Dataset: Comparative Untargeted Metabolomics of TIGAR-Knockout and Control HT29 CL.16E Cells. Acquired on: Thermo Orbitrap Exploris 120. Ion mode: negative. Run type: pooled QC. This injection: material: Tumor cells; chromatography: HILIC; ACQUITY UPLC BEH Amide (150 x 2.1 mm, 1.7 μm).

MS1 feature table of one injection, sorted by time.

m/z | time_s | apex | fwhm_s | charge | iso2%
978.0163 | 158 | 6.0e5 | 21 | - | -
149.9867 | 158 | 5.5e5 | 11 | - | -
94.9251 | 159 | 3.2e6 | 81 | - | -
193.9791 | 159 | 6.2e5 | 67 | - | -
873.3414 | 160 | 7.5e5 | 41 | - | -
695.3326 | 160 | 9.5e5 | 46 | - | -
696.6642 | 161 | 7.5e5 | 35 | - | -
149.0244 | 161 | 1.8e6 | 18 | 1 | -
693.3356 | 161 | 6.0e5 | 36 | - | -
872.0100 | 161 | 5.8e5 | 14 | 1 | -
731.9996 | 161 | 5.1e5 | 9 | - | -
695.9984 | 161 | 8.5e5 | 49 | - | -
838.5055 | 162 | 7.4e5 | 5 | - | -
135.9451 | 162 | 5.5e6 | 3 | - | -
273.1279 | 162 | 1.0e6 | 33 | - | -
689.9957 | 162 | 4.9e5 | 3 | - | -
242.1762 | 163 | 1.7e6 | 3 | 1 | -
837.3402 | 163 | 1.1e6 | 53 | - | -
980.0134 | 163 | 1.0e6 | 27 | - | -
87.9726 | 163 | 1.0e6 | 62 | - | -
980.6791 | 163 | 9.0e5 | 47 | 1 | -
694.0014 | 163 | 7.4e5 | 54 | - | -
92.9280 | 163 | 4.3e6 | 49 | - | -
215.0142 | 163 | 3.2e6 | 13 | 1 | -
944.0122 | 163 | 1.1e6 | 33 | - | -
979.3477 | 163 | 8.2e5 | 42 | - | -
783.0057 | 163 | 6.6e5 | 21 | - | -
871.3442 | 163 | 5.5e5 | 19 | - | -
766.6694 | 163 | 4.8e5 | 16 | - | -
839.0059 | 164 | 6.9e5 | 51 | - | -
730.0025 | 164 | 5.3e5 | 5 | - | -
875.3386 | 164 | 4.7e5 | 22 | - | -
945.5102 | 165 | 6.8e5 | 41 | - | -
305.0966 | 165 | 8.7e5 | 5 | 1 | -
982.6764 | 165 | 5.0e5 | 42 | - | -
135.9451 | 166 | 5.7e6 | 9 | - | -
784.3372 | 166 | 4.7e5 | 12 | - | -
212.0331 | 166 | 3.2e6 | 31 | - | -
176.0564 | 166 | 9.3e5 | 31 | - | -
874.6729 | 166 | 6.0e5 | 34 | - | -
70.9461 | 166 | 1.4e6 | 74 | - | -
946.5087 | 166 | 5.3e5 | 14 | - | -
840.0033 | 166 | 8.9e5 | 41 | - | -
836.0090 | 167 | 1.2e6 | 47 | 2 | -
839.3374 | 167 | 8.3e5 | 42 | - | -
79.9573 | 168 | 1.4e6 | 19 | - | -
837.0077 | 168 | 9.6e5 | 13 | 2 | -
785.0030 | 168 | 6.4e5 | 35 | 1 | -
687.9991 | 168 | 1.7e6 | 2 | 1 | -
978.6820 | 168 | 8.7e5 | 22 | 1 | -
94.9808 | 168 | 4.2e6 | 21 | - | -
689.9960 | 168 | 2.2e6 | 3 | 1 | 45
874.0071 | 169 | 7.8e5 | 25 | - | -
498.3244 | 169 | 5.2e5 | 14 | - | -
872.6756 | 169 | 7.1e5 | 35 | - | -
140.9863 | 169 | 2.7e6 | 20 | - | -
836.6745 | 169 | 1.1e6 | 48 | - | -
124.9716 | 170 | 1.6e6 | 17 | - | -
214.0302 | 170 | 1.1e6 | 31 | - | -
694.6669 | 170 | 9.6e5 | 52 | - | -
942.0151 | 171 | 4.7e5 | 17 | - | -
946.0096 | 171 | 9.4e5 | 48 | - | -
112.9881 | 171 | 7.8e5 | 19 | - | -
944.5117 | 172 | 8.5e5 | 42 | - | -
697.3298 | 172 | 4.7e5 | 20 | - | -
242.1762 | 174 | 1.4e6 | 6 | 1 | -
840.5315 | 176 | 7.5e5 | 4 | 1 | 26
305.0966 | 176 | 9.8e5 | 3 | 1 | -
261.1067 | 176 | 5.1e5 | 3 | - | -
135.9451 | 176 | 4.9e6 | 16 | - | -
72.9431 | 176 | 9.4e5 | 80 | - | -
167.8366 | 176 | 5.7e5 | 5 | - | -
929.7627 | 176 | 5.0e5 | 2 | - | -
981.3448 | 176 | 8.5e5 | 35 | - | -
814.5164 | 177 | 5.1e5 | 3 | 1 | -
167.8366 | 178 | 6.6e5 | 4 | - | -
820.5634 | 178 | 3.6e6 | 4 | 1 | 32
818.5481 | 179 | 1.2e6 | 3 | 1 | -
806.5471 | 179 | 5.6e5 | 4 | - | -
816.5327 | 179 | 5.6e5 | 5 | - | -
778.5523 | 179 | 6.6e5 | 4 | 1 | 27
797.5477 | 180 | 5.8e5 | 4 | 1 | -
790.5161 | 180 | 7.5e5 | 4 | 1 | -
794.5470 | 180 | 3.4e6 | 4 | 1 | 36
752.5365 | 181 | 1.3e6 | 4 | 1 | 39
778.5160 | 181 | 5.6e5 | 3 | 1 | -
129.0306 | 181 | 3.5e6 | 5 | - | -
228.0281 | 181 | 1.3e6 | 9 | - | -
119.0350 | 181 | 7.7e5 | 11 | - | -
167.8366 | 181 | 7.6e5 | 2 | - | -
246.0732 | 181 | 3.5e6 | 5 | 1 | -
101.0356 | 181 | 9.9e5 | 5 | - | -
183.0066 | 181 | 9.8e5 | 10 | - | -
764.5003 | 182 | 3.9e6 | 3 | 1 | 23
780.5322 | 182 | 6.7e5 | 3 | 1 | 29
156.0415 | 182 | 5.2e5 | 4 | - | -
85.1689 | 182 | 5.2e5 | 3 | - | -
752.5011 | 182 | 5.8e5 | 3 | 1 | 29
684.4013 | 182 | 5.0e5 | 8 | - | -
100.0040 | 183 | 1.4e6 | 9 | - | -
738.4847 | 183 | 2.7e6 | 3 | 1 | 27
215.0142 | 184 | 2.5e6 | 12 | - | -
167.8366 | 184 | 6.4e5 | 4 | - | -
214.0205 | 184 | 5.7e5 | 11 | - | -
129.0194 | 185 | 5.6e5 | 13 | - | -
712.4690 | 185 | 4.8e5 | 3 | 1 | 39
177.0404 | 186 | 1.1e6 | 12 | 1 | -
158.9118 | 186 | 7.7e5 | 5 | - | -
288.0474 | 186 | 2.3e6 | 4 | 1 | -
160.9114 | 186 | 8.0e5 | 4 | - | -
225.0517 | 186 | 5.4e5 | 5 | - | -
409.0739 | 186 | 1.3e6 | 3 | 1 | 33
445.0507 | 186 | 6.7e5 | 3 | 1 | 81
553.3065 | 186 | 6.1e5 | 3 | - | -
226.0277 | 188 | 4.4e6 | 4 | 1 | 32
556.3063 | 188 | 1.1e6 | 3 | 1 | -
329.1905 | 188 | 1.0e6 | 2 | 1 | -
208.9346 | 188 | 5.5e5 | 20 | - | -
412.0736 | 189 | 7.4e5 | 2 | 1 | 31
232.9247 | 190 | 8.5e5 | 21 | - | -
240.0433 | 192 | 1.3e6 | 3 | - | -
288.0296 | 192 | 5.9e5 | 2 | - | -
710.4168 | 192 | 5.1e5 | 3 | 1 | 34
224.0677 | 192 | 4.7e6 | 2 | 1 | -
287.0634 | 192 | 2.9e6 | 2 | 1 | -
552.2731 | 192 | 3.8e6 | 2 | 1 | -
384.9710 | 192 | 2.9e6 | 38 | - | -
168.9893 | 192 | 2.1e6 | 38 | - | -
584.3125 | 192 | 2.0e6 | 5 | 1 | 31
554.2893 | 192 | 1.3e6 | 2 | 1 | -
180.0778 | 192 | 8.1e5 | 2 | - | -
307.1122 | 192 | 7.3e5 | 2 | 1 | -
323.0401 | 192 | 5.9e5 | 2 | - | -
87.0087 | 193 | 1.0e6 | 5 | - | -
528.2731 | 193 | 5.2e6 | 2 | 1 | 4
530.2892 | 193 | 5.6e5 | 3 | 1 | -
506.2887 | 193 | 4.2e6 | 2 | 1 | 4
213.0171 | 193 | 3.3e6 | 10 | - | -
684.4011 | 193 | 1.1e6 | 2 | 1 | 29
526.2575 | 194 | 4.8e6 | 2 | 1 | -
236.0928 | 194 | 5.1e5 | 2 | - | -
558.2969 | 194 | 1.0e6 | 4 | 1 | 27
436.2830 | 195 | 1.4e6 | 6 | 1 | -
504.2730 | 195 | 8.7e5 | 2 | 1 | -
556.2813 | 196 | 2.1e6 | 4 | 1 | 31
80.9652 | 196 | 7.0e5 | 5 | - | -
478.2573 | 196 | 2.8e6 | 2 | 1 | 4
885.5498 | 196 | 4.8e5 | 2 | 1 | -
530.2655 | 198 | 5.7e5 | 3 | 1 | 32
584.3125 | 198 | 2.7e6 | 2 | 1 | 28
202.1085 | 198 | 5.9e5 | 2 | - | -
833.5186 | 199 | 4.6e5 | 2 | 1 | -
835.5342 | 199 | 9.9e5 | 2 | 1 | 13
558.2969 | 199 | 1.1e6 | 2 | 1 | 29
807.5030 | 200 | 6.7e5 | 2 | 1 | -
556.2812 | 200 | 2.2e6 | 2 | 1 | 31
227.0674 | 200 | 6.5e5 | 9 | 1 | -
760.5138 | 200 | 5.1e5 | 2 | 1 | -
225.0517 | 201 | 1.4e6 | 2 | 1 | -
298.0504 | 201 | 6.3e5 | 2 | - | -
284.0347 | 202 | 3.0e6 | 2 | 1 | 5
320.0114 | 202 | 7.0e5 | 2 | - | -
530.2655 | 202 | 5.8e5 | 2 | 1 | 36
737.5373 | 202 | 8.1e5 | 2 | 1 | 32
192.0666 | 203 | 9.1e5 | 2 | 1 | -
464.3143 | 204 | 1.0e6 | 2 | 1 | -
74.0247 | 204 | 5.3e5 | 2 | - | -
687.9991 | 204 | 5.4e5 | 2 | 1 | -
224.0677 | 204 | 2.0e6 | 2 | 1 | -
283.0507 | 204 | 1.3e6 | 2 | 1 | -
689.9959 | 204 | 6.3e5 | 2 | 1 | 42
98.0247 | 205 | 2.7e6 | 3 | 1 | -
462.2987 | 205 | 5.2e5 | 2 | 1 | -
524.2782 | 205 | 9.9e5 | 2 | 1 | -
354.2028 | 205 | 4.8e5 | 2 | 1 | -
285.1262 | 205 | 3.2e6 | 3 | 1 | -
500.2783 | 205 | 1.5e6 | 2 | 1 | -
436.2830 | 206 | 2.9e6 | 2 | 1 | 4
478.2937 | 206 | 1.5e6 | 2 | 1 | -
498.2625 | 206 | 1.2e6 | 2 | 1 | -
178.0510 | 207 | 5.0e5 | 2 | - | -
500.2783 | 208 | 9.5e5 | 2 | - | -
480.3094 | 208 | 6.6e5 | 2 | 1 | -
485.0917 | 209 | 2.6e6 | 2 | 1 | 7
450.2623 | 209 | 9.8e5 | 2 | 1 | -
556.3176 | 209 | 3.2e6 | 5 | 1 | 34
478.2937 | 209 | 2.0e6 | 2 | 1 | -
486.0759 | 209 | 8.6e5 | 2 | 1 | -
498.2625 | 209 | 9.3e5 | 2 | - | -
128.0353 | 210 | 3.0e6 | 16 | - | -
558.3332 | 210 | 1.6e6 | 4 | 1 | 33
190.0543 | 210 | 8.1e5 | 2 | - | -
452.2780 | 210 | 7.0e5 | 2 | 1 | -
475.2862 | 211 | 5.1e5 | 2 | 1 | 64
531.3053 | 211 | 1.6e6 | 3 | - | -
305.0384 | 211 | 6.6e5 | 2 | 1 | -
176.0387 | 211 | 6.9e5 | 2 | - | -
273.1279 | 211 | 4.1e6 | 2 | 1 | 7
532.2985 | 212 | 1.8e6 | 3 | 1 | -
528.2862 | 212 | 1.3e6 | 6 | 1 | 30
160.0074 | 212 | 1.4e6 | 4 | - | -
530.3018 | 212 | 5.9e6 | 3 | - | -
208.0649 | 212 | 2.2e6 | 2 | 1 | -
516.3225 | 213 | 8.8e5 | 3 | 1 | -
777.4493 | 213 | 6.5e5 | 2 | 1 | -
275.1038 | 213 | 1.8e6 | 2 | 1 | -
751.4338 | 213 | 1.1e6 | 2 | 1 | -
248.0347 | 213 | 8.9e5 | 3 | - | -
275.0708 | 214 | 1.1e6 | 2 | - | -
112.9856 | 214 | 1.1e6 | 22 | - | -
195.0333 | 214 | 4.1e6 | 2 | - | -
526.1653 | 214 | 3.7e6 | 2 | - | -
80.9651 | 214 | 3.3e6 | 1 | - | -
333.0763 | 214 | 1.2e6 | 1 | - | -
183.0411 | 214 | 9.0e5 | 2 | - | -
155.0462 | 214 | 8.6e5 | 1 | - | -
621.3048 | 214 | 8.0e5 | 1 | - | -
294.0322 | 214 | 7.9e5 | 2 | - | -
222.0521 | 214 | 7.6e5 | 1 | - | -
296.0889 | 214 | 7.5e5 | 1 | - | -
178.0509 | 214 | 5.8e5 | 2 | - | -
226.0833 | 215 | 5.9e6 | 1 | 1 | -
201.0880 | 215 | 5.9e6 | 1 | 1 | -
125.0357 | 215 | 5.9e6 | 1 | - | -
190.0370 | 215 | 5.5e6 | 1 | - | -
288.0296 | 215 | 5.1e6 | 1 | - | -
105.9968 | 215 | 4.6e6 | 1 | - | -
491.0909 | 215 | 4.5e6 | 1 | 1 | -
342.0161 | 215 | 4.3e6 | 1 | - | -
522.2837 | 215 | 4.2e6 | 2 | 1 | -
227.1037 | 215 | 4.1e6 | 1 | - | -
524.2993 | 215 | 3.9e6 | 2 | 1 | -
290.0276 | 215 | 3.7e6 | 1 | - | -
599.3211 | 215 | 3.7e6 | 2 | 1 | -
275.0344 | 215 | 3.5e6 | 2 | - | -
113.0357 | 215 | 3.4e6 | 1 | - | -
254.0241 | 215 | 3.4e6 | 1 | - | -
149.0357 | 215 | 3.4e6 | 2 | - | -
242.1034 | 215 | 3.2e6 | 2 | - | -
100.0040 | 215 | 3.2e6 | 2 | - | -
312.1565 | 215 | 3.0e6 | 1 | - | -
99.0087 | 215 | 2.8e6 | 2 | - | -
160.0615 | 215 | 2.6e6 | 2 | - | -
183.0775 | 215 | 2.6e6 | 2 | - | -
569.2731 | 215 | 2.6e6 | 1 | 1 | -
287.0457 | 215 | 2.5e6 | 1 | - | -
341.0322 | 215 | 2.4e6 | 1 | - | -
146.0459 | 215 | 2.4e6 | 2 | - | -
195.0411 | 215 | 2.4e6 | 2 | - | -
571.2890 | 215 | 2.0e6 | 1 | 1 | -
74.0247 | 215 | 2.0e6 | 2 | - | -
239.0343 | 215 | 2.0e6 | 1 | - | -
240.0626 | 215 | 2.0e6 | 2 | - | -
155.0284 | 215 | 1.9e6 | 1 | - | -
229.0831 | 215 | 1.7e6 | 1 | - | -
298.1409 | 215 | 1.7e6 | 2 | - | -
194.0459 | 215 | 1.6e6 | 1 | - | -
185.0568 | 215 | 1.6e6 | 1 | - | -
531.0972 | 215 | 1.6e6 | 1 | - | -
167.0462 | 215 | 1.5e6 | 1 | - | -
114.0197 | 215 | 1.5e6 | 1 | - | -
181.0618 | 215 | 1.5e6 | 2 | - | -
293.0005 | 215 | 1.5e6 | 1 | - | -
333.0916 | 215 | 1.5e6 | 1 | - | -
143.0462 | 215 | 1.4e6 | 2 | - | -
166.0621 | 215 | 1.4e6 | 1 | - | -
151.0513 | 215 | 1.3e6 | 2 | - | -
344.0132 | 215 | 1.3e6 | 1 | - | -
153.0670 | 215 | 1.3e6 | 1 | - | -
292.0164 | 215 | 1.3e6 | 1 | - | -
97.0407 | 215 | 1.2e6 | 1 | - | -
386.0770 | 215 | 1.2e6 | 1 | - | -
290.0453 | 215 | 1.1e6 | 2 | - | -
400.1972 | 215 | 1.0e6 | 2 | - | -
171.0411 | 215 | 1.0e6 | 1 | - | -
178.0622 | 215 | 9.8e5 | 1 | - | -
187.0611 | 215 | 9.5e5 | 2 | - | -
139.0513 | 215 | 9.5e5 | 2 | - | -
247.0395 | 215 | 9.2e5 | 2 | - | -
127.0513 | 215 | 9.0e5 | 2 | - | -
79.9396 | 215 | 8.9e5 | 1 | - | -
338.9956 | 215 | 8.5e5 | 1 | - | -
155.0826 | 215 | 8.3e5 | 2 | - | -
186.0772 | 215 | 8.0e5 | 2 | - | -
169.8336 | 215 | 7.9e5 | 1 | - | -
458.0807 | 215 | 7.8e5 | 2 | - | -
130.0146 | 215 | 7.8e5 | 2 | - | -
700.3959 | 215 | 7.5e5 | 1 | - | -
169.0619 | 215 | 7.5e5 | 4 | - | -
366.0525 | 215 | 7.0e5 | 2 | - | -
270.0983 | 215 | 6.6e5 | 2 | - | -
294.0403 | 215 | 6.6e5 | 2 | - | -
232.1190 | 215 | 6.6e5 | 2 | - | -
170.0455 | 215 | 6.3e5 | 1 | - | -
348.1326 | 215 | 6.1e5 | 1 | - | -
96.9601 | 215 | 5.5e5 | 4 | - | -
342.1664 | 215 | 5.5e5 | 2 | - | -
141.0669 | 215 | 5.2e5 | 1 | - | -
240.0991 | 215 | 5.0e5 | 2 | - | -
338.0123 | 215 | 6.1e6 | 1 | - | -
182.9640 | 215 | 5.6e6 | 1 | - | -
258.0731 | 215 | 5.0e6 | 2 | 1 | -
128.0353 | 215 | 4.7e6 | 6 | - | -
460.0962 | 215 | 4.2e6 | 1 | - | -
111.0200 | 215 | 3.2e6 | 2 | - | -
485.0916 | 215 | 3.2e6 | 1 | - | -
338.1722 | 215 | 3.1e6 | 2 | 1 | -
334.0352 | 215 | 3.0e6 | 2 | - | -
392.0400 | 215 | 2.8e6 | 2 | - | -
219.1005 | 215 | 2.6e6 | 2 | - | -
87.0087 | 215 | 2.5e6 | 2 | - | -
186.1135 | 215 | 2.4e6 | 2 | - | -
191.0198 | 215 | 2.3e6 | 3 | - | -
229.1346 | 215 | 2.3e6 | 2 | - | -
309.0431 | 215 | 2.3e6 | 1 | - | -
289.1016 | 215 | 2.3e6 | 2 | 1 | -
167.0132 | 215 | 2.2e6 | 2 | - | -
482.0919 | 215 | 2.1e6 | 1 | - | -
457.0965 | 215 | 2.1e6 | 2 | - | -
209.0568 | 215 | 1.8e6 | 1 | - | -
117.0194 | 215 | 1.8e6 | 11 | - | -
323.0191 | 215 | 1.7e6 | 2 | - | -
144.0302 | 215 | 1.7e6 | 4 | - | -
328.1514 | 215 | 1.6e6 | 2 | - | -
292.0053 | 215 | 1.5e6 | 2 | - | -
186.0455 | 215 | 1.5e6 | 2 | - | -
73.0295 | 215 | 1.5e6 | 2 | - | -
190.0721 | 215 | 1.5e6 | 2 | - | -
137.0720 | 215 | 1.5e6 | 1 | - | -
494.2521 | 215 | 1.4e6 | 2 | - | -
134.8648 | 215 | 1.4e6 | 2 | - | -
137.0357 | 215 | 1.3e6 | 1 | - | -
115.0097 | 215 | 1.3e6 | 1 | - | -
85.0295 | 215 | 1.3e6 | 9 | - | -
251.0343 | 215 | 1.2e6 | 2 | - | -
216.9812 | 215 | 1.2e6 | 1 | - | -
235.0395 | 215 | 1.1e6 | 1 | - | -
85.0407 | 215 | 1.1e6 | 2 | - | -
229.0023 | 215 | 1.1e6 | 2 | - | -
197.0568 | 215 | 1.0e6 | 2 | - | -
310.0271 | 215 | 9.7e5 | 1 | - | -
152.0023 | 215 | 9.6e5 | 2 | - | -
165.0669 | 215 | 9.5e5 | 2 | - | -
137.9866 | 215 | 9.3e5 | 2 | - | -
132.0125 | 215 | 9.2e5 | 2 | - | -
231.1350 | 215 | 9.1e5 | 2 | - | -
169.0255 | 215 | 8.7e5 | 1 | - | -
157.0506 | 215 | 8.7e5 | 1 | - | -
533.0654 | 215 | 8.6e5 | 2 | - | -
147.0299 | 215 | 8.5e5 | 2 | - | -
167.8367 | 215 | 8.4e5 | 1 | - | -
309.0593 | 215 | 8.2e5 | 4 | - | -
246.0619 | 215 | 7.5e5 | 2 | - | -
158.0459 | 215 | 7.5e5 | 1 | - | -
270.0733 | 215 | 7.1e5 | 2 | - | -
196.0251 | 215 | 6.9e5 | 1 | - | -
619.2893 | 215 | 6.8e5 | 2 | - | -
502.2704 | 215 | 6.8e5 | 3 | - | -
351.1014 | 215 | 6.8e5 | 2 | - | -
150.0560 | 215 | 6.5e5 | 2 | - | -
486.0757 | 215 | 6.5e5 | 1 | - | -
110.0360 | 215 | 6.4e5 | 2 | - | -
195.0442 | 215 | 5.7e5 | 2 | - | -
458.2030 | 215 | 5.7e5 | 1 | - | -
293.0272 | 215 | 5.5e5 | 2 | - | -
314.1611 | 215 | 5.1e5 | 1 | - | -
215.0673 | 215 | 4.7e5 | 2 | - | -
86.0247 | 215 | 5.8e6 | 2 | - | -
110.9758 | 215 | 5.8e6 | 2 | - | -
272.1252 | 215 | 4.7e6 | 1 | - | -
304.0371 | 215 | 4.4e6 | 1 | - | -
95.9761 | 215 | 3.6e6 | 2 | - | -
129.0306 | 215 | 3.2e6 | 2 | - | -
132.8679 | 215 | 3.2e6 | 2 | - | -
243.0622 | 215 | 3.1e6 | 2 | - | -
316.1209 | 215 | 2.1e6 | 1 | - | -
417.0387 | 215 | 1.9e6 | 1 | - | -
155.0099 | 215 | 1.9e6 | 2 | - | -
130.0510 | 215 | 1.9e6 | 2 | - | -
331.0379 | 215 | 1.3e6 | 1 | - | -
328.0245 | 215 | 1.3e6 | 2 | - | -
116.0353 | 215 | 1.1e6 | 2 | - | -
544.3063 | 215 | 1.0e6 | 2 | - | -
284.1253 | 215 | 9.0e5 | 2 | - | -
496.2679 | 215 | 8.6e5 | 2 | - | -
312.0295 | 215 | 8.4e5 | 2 | - | -
278.1145 | 215 | 6.9e5 | 2 | - | -
170.0458 | 215 | 6.8e5 | 1 | - | -
231.0988 | 215 | 6.6e5 | 1 | - | -
198.1136 | 215 | 6.1e5 | 1 | - | -
240.0279 | 215 | 5.7e5 | 1 | - | -
133.0143 | 215 | 5.4e5 | 2 | - | -
188.0565 | 215 | 4.7e5 | 2 | - | -
101.0244 | 215 | 5.7e6 | 2 | - | -
203.0866 | 215 | 4.2e6 | 2 | - | -
119.0350 | 215 | 2.2e6 | 2 | - | -
276.0619 | 215 | 2.2e6 | 1 | - | -
103.0037 | 215 | 2.0e6 | 2 | - | -
103.0401 | 215 | 1.8e6 | 2 | - | -
675.3723 | 215 | 1.0e6 | 1 | - | -
